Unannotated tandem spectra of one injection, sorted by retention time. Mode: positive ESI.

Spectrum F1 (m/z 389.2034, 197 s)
```
247.091 <51>,
257.116 <35>,
285.147 <51>,
303.156 <43>,
341.171 <35>,
357.167 <100>,
359.179 <96>,
371.181 <51>,
373.194 <57>,
387.178 <37>
```

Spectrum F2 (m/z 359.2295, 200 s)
```
189.086 <20>,
195.116 <17>,
216.109 <22>,
253.159 <17>,
326.182 <38>,
327.151 <19>,
327.191 <100>,
328.194 <38>,
341.204 <26>,
357.202 <92>
```

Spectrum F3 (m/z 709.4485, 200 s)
```
327.188 <20>,
341.172 <32>,
343.187 <18>,
359.219 <62>,
373.197 <100>,
374.200 <31>,
375.214 <67>,
376.211 <30>,
389.192 <55>,
390.193 <23>
```

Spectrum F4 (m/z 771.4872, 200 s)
```
328.200 <32>,
341.203 <36>,
357.175 <36>,
357.202 <38>,
359.216 <95>,
373.195 <43>,
375.213 <34>,
389.191 <34>,
417.222 <34>,
435.233 <100>
```

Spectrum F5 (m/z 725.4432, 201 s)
```
255.132 <13>,
341.170 <19>,
357.167 <37>,
357.202 <12>,
373.196 <53>,
374.201 <10>,
375.213 <50>,
389.191 <100>,
390.199 <21>,
391.204 <14>
```

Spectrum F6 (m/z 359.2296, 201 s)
```
203.151 <13>,
215.103 <13>,
216.112 <21>,
272.174 <30>,
326.184 <15>,
327.192 <100>,
328.194 <35>,
341.206 <29>,
342.213 <21>,
357.202 <48>
```

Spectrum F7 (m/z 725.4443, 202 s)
```
343.185 <34>,
357.168 <32>,
359.221 <16>,
360.218 <22>,
373.198 <38>,
375.212 <100>,
376.214 <20>,
389.192 <98>,
390.193 <25>,
393.223 <40>
```

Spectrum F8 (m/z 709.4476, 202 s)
```
327.192 <26>,
341.170 <41>,
343.185 <35>,
357.203 <29>,
359.217 <76>,
360.220 <23>,
373.197 <81>,
374.199 <24>,
375.210 <100>,
376.215 <24>
```

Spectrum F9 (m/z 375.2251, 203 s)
```
315.152 <9>,
341.170 <78>,
342.175 <19>,
343.187 <100>,
344.190 <28>,
355.188 <14>,
356.190 <10>,
357.203 <13>,
358.209 <19>,
373.197 <98>
```

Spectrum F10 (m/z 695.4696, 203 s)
```
327.192 <25>,
328.192 <7>,
341.206 <4>,
357.202 <4>,
359.218 <100>,
360.220 <22>,
361.224 <4>,
375.208 <5>
```

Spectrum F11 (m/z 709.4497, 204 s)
```
327.191 <20>,
341.171 <30>,
343.186 <27>,
357.201 <10>,
359.217 <59>,
360.221 <15>,
373.196 <68>,
374.199 <15>,
375.212 <100>,
376.216 <29>
```

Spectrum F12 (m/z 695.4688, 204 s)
```
216.111 <4>,
327.192 <24>,
328.192 <5>,
341.209 <4>,
357.203 <4>,
359.218 <100>,
360.221 <18>,
361.224 <5>,
375.211 <4>
```

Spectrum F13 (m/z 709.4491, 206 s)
```
253.152 <11>,
327.192 <15>,
341.169 <26>,
343.185 <23>,
359.217 <86>,
360.221 <24>,
373.198 <99>,
374.197 <32>,
375.211 <100>,
376.216 <23>
```

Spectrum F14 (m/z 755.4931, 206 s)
```
341.206 <28>,
357.202 <25>,
359.216 <67>,
401.224 <29>,
402.232 <21>,
403.239 <24>,
417.221 <69>,
419.237 <100>,
420.244 <33>,
421.187 <40>
```

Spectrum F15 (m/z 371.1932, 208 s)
```
174.059 <42>,
230.090 <39>,
257.109 <38>,
269.151 <60>,
286.150 <92>,
287.153 <39>,
320.154 <36>,
341.168 <100>,
342.172 <64>,
355.181 <40>
```

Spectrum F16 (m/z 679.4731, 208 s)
```
272.173 <9>,
327.189 <14>,
341.207 <84>,
342.207 <37>,
343.223 <80>,
344.223 <19>,
345.203 <22>,
359.218 <100>,
360.222 <25>,
361.229 <10>
```

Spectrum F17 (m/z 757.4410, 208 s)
```
359.215 <50>,
387.210 <20>,
403.185 <26>,
403.243 <39>,
405.260 <30>,
417.219 <29>,
419.239 <100>,
420.243 <28>,
421.189 <36>,
421.249 <19>
```

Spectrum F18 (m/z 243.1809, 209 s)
```
131.086 <54>,
145.103 <40>,
154.080 <36>,
157.098 <50>,
162.972 <47>,
169.099 <87>,
170.105 <37>,
183.113 <47>,
185.127 <51>,
225.163 <100>
```

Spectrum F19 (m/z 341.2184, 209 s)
```
107.094 <54>,
113.059 <51>,
129.068 <59>,
145.096 <100>,
185.133 <53>,
196.924 <50>,
243.011 <53>,
253.152 <54>,
265.190 <50>,
328.207 <55>
```

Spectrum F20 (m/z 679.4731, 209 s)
```
327.193 <14>,
341.206 <60>,
342.212 <21>,
343.222 <53>,
344.227 <16>,
345.206 <8>,
346.205 <6>,
357.202 <10>,
359.217 <100>,
360.218 <24>
```

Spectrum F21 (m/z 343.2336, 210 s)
```
109.097 <8>,
129.082 <8>,
229.060 <9>,
242.977 <9>,
250.877 <11>,
267.210 <12>,
313.174 <11>,
313.202 <20>,
341.205 <100>,
341.240 <15>
```

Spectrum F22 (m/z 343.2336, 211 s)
```
131.079 <5>,
201.085 <12>,
221.049 <4>,
231.101 <4>,
245.055 <4>,
285.218 <5>,
313.173 <7>,
327.186 <4>,
340.155 <4>,
341.207 <100>
```

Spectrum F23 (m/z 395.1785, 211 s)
```
119.045 <42>,
145.099 <44>,
183.034 <44>,
223.063 <44>,
269.113 <48>,
298.018 <44>,
357.207 <43>,
361.196 <43>,
361.226 <100>,
393.224 <64>
```

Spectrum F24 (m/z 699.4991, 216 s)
```
328.198 <5>,
329.206 <12>,
330.212 <5>,
341.203 <4>,
343.223 <5>,
359.218 <19>,
360.222 <8>,
361.233 <100>,
362.234 <19>,
377.228 <4>
```

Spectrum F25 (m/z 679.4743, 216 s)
```
329.207 <10>,
339.188 <9>,
341.205 <100>,
342.207 <18>,
343.221 <28>,
344.231 <17>,
345.233 <8>,
359.217 <30>,
361.232 <58>,
363.230 <11>
```

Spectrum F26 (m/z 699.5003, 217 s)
```
245.149 <6>,
329.208 <12>,
343.225 <5>,
359.218 <26>,
360.183 <4>,
360.223 <11>,
361.234 <100>,
362.235 <33>,
373.189 <5>,
374.199 <4>
```

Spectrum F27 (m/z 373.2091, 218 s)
```
218.168 <9>,
227.142 <12>,
229.116 <9>,
286.147 <10>,
315.154 <10>,
341.171 <100>,
342.174 <32>,
355.192 <30>,
357.194 <10>,
371.185 <18>
```

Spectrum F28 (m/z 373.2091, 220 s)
```
171.952 <5>,
229.083 <7>,
287.161 <6>,
315.157 <6>,
341.171 <100>,
342.174 <25>,
343.181 <13>,
344.189 <5>,
355.186 <14>,
357.204 <8>
```

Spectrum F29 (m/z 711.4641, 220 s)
```
341.167 <52>,
341.200 <20>,
342.173 <25>,
355.190 <18>,
359.213 <13>,
361.226 <14>,
373.198 <100>,
374.198 <19>,
375.210 <24>,
377.210 <12>
```

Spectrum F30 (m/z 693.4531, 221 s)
```
325.176 <51>,
327.190 <19>,
341.212 <28>,
357.201 <100>,
358.201 <33>,
359.219 <48>,
360.219 <21>,
361.230 <41>,
373.198 <38>,
374.199 <21>
```

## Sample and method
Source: Cyanobacteria
Instrument: maXis
Preparation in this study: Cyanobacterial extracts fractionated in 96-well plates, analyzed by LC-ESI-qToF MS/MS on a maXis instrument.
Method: LC-ESI-qToF MS/MS, maXis
Study: Cyanobacteria
